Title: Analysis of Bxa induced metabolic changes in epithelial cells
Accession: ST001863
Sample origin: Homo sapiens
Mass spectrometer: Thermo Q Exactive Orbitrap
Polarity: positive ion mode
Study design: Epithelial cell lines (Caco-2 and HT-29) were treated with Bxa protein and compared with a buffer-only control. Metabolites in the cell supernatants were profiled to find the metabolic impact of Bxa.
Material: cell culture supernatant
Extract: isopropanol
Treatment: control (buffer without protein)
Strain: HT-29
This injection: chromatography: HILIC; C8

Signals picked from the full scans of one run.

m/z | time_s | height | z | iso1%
143.959 | 394 | 2.1e4 | - | -
217.015 | 394 | 1.9e4 | - | -
170.077 | 394 | 3.8e4 | - | -
289.047 | 395 | 1.5e5 | 1 | 9
790.575 | 395 | 8.2e4 | 1 | 54
92.733 | 395 | 2.1e4 | - | -
115.063 | 396 | 2.0e5 | 1 | 4
189.074 | 396 | 1.0e5 | - | -
228.122 | 396 | 7.4e4 | 1 | 8
792.590 | 396 | 6.4e4 | 1 | 44
766.575 | 396 | 5.1e4 | 1 | 43
137.051 | 396 | 3.1e4 | - | -
90.066 | 396 | 2.4e4 | - | -
297.102 | 396 | 2.2e4 | 1 | 15
283.140 | 396 | 2.2e4 | - | -
520.333 | 397 | 6.6e4 | 1 | 24
796.584 | 397 | 3.8e4 | 1 | 50
362.120 | 397 | 2.0e4 | - | -
157.076 | 398 | 7.5e4 | - | -
206.094 | 398 | 5.1e4 | 1 | 13
427.390 | 398 | 2.7e4 | 1 | 26
770.606 | 398 | 2.3e4 | 1 | 51
159.092 | 399 | 1.9e5 | 1 | 10
146.060 | 399 | 1.9e5 | 1 | 9
409.187 | 399 | 1.0e5 | 1 | 23
118.065 | 399 | 8.1e4 | - | -
144.081 | 399 | 6.0e4 | 1 | 11
431.169 | 399 | 5.3e4 | 1 | 27
243.053 | 399 | 4.9e4 | 1 | 14
170.060 | 399 | 3.8e4 | 1 | 12
768.590 | 399 | 3.3e4 | - | -
679.223 | 399 | 3.2e4 | 1 | 29
145.076 | 399 | 2.6e4 | - | -
158.060 | 399 | 2.5e4 | - | -
189.068 | 399 | 2.0e4 | - | -
146.092 | 399 | 1.8e5 | - | -
132.081 | 399 | 4.8e4 | 1 | 10
221.092 | 399 | 4.5e4 | 1 | 13
701.205 | 399 | 3.3e4 | 1 | 41
130.065 | 399 | 2.4e4 | - | -
160.076 | 399 | 2.2e4 | - | -
365.106 | 400 | 1.9e5 | 1 | 13
780.553 | 400 | 2.2e4 | 1 | 68
475.133 | 400 | 6.2e4 | 1 | 23
798.601 | 400 | 4.6e4 | 1 | 54
794.606 | 400 | 3.1e4 | - | -
591.178 | 400 | 2.0e4 | 1 | 38
744.591 | 400 | 1.8e5 | 1 | 44
196.170 | 401 | 1.6e5 | - | -
87.624 | 401 | 5.8e4 | - | -
87.625 | 401 | 3.4e4 | - | -
87.735 | 401 | 2.7e4 | - | -
284.149 | 401 | 2.2e4 | - | -
87.400 | 401 | 2.5e4 | - | -
197.128 | 402 | 2.4e4 | - | -
772.622 | 402 | 2.4e4 | 1 | 60
772.585 | 402 | 7.1e4 | 1 | 51
360.150 | 402 | 3.4e4 | - | -
250.178 | 403 | 2.5e4 | - | -
84.509 | 403 | 1.1e5 | - | -
84.510 | 403 | 7.1e4 | - | -
209.092 | 403 | 5.5e4 | 1 | 11
84.621 | 403 | 4.8e4 | - | -
84.622 | 403 | 3.3e4 | - | -
716.559 | 403 | 2.1e4 | 1 | 42
84.509 | 403 | 1.0e5 | - | -
718.575 | 403 | 8.4e4 | 1 | 46
153.074 | 404 | 4.3e4 | - | -
399.359 | 404 | 3.2e4 | 1 | 21
134.060 | 404 | 6.6e4 | - | -
746.570 | 404 | 1.6e5 | 1 | 48
763.603 | 404 | 1.0e5 | 1 | 29
296.046 | 404 | 7.8e4 | - | -
303.071 | 404 | 4.8e4 | - | -
172.088 | 404 | 1.9e4 | - | -
117.066 | 405 | 8.2e4 | - | -
250.988 | 405 | 2.1e4 | - | -
74.096 | 405 | 1.7e5 | - | -
228.196 | 405 | 3.5e4 | - | -
748.585 | 405 | 5.1e4 | 1 | 47
165.113 | 405 | 3.1e4 | - | -
146.980 | 406 | 5.7e4 | - | -
353.937 | 406 | 2.2e4 | - | -
424.868 | 406 | 1.9e4 | - | -
144.982 | 406 | 1.2e5 | - | -
158.027 | 406 | 7.5e4 | - | -
121.966 | 406 | 2.2e4 | - | -
74.096 | 407 | 2.0e5 | 1 | 5
100.112 | 407 | 3.0e4 | - | -
102.128 | 407 | 1.2e5 | - | -
101.071 | 407 | 5.7e4 | - | -
226.952 | 407 | 5.6e4 | - | -
171.185 | 407 | 4.7e4 | 1 | 13
170.085 | 407 | 4.2e4 | - | -
720.591 | 408 | 6.7e4 | 1 | 52
720.554 | 408 | 4.8e4 | 1 | 46
301.285 | 408 | 3.1e4 | 1 | 19
170.087 | 408 | 2.5e4 | - | -
174.136 | 408 | 9.6e4 | - | -
346.025 | 408 | 7.3e4 | 1 | 11
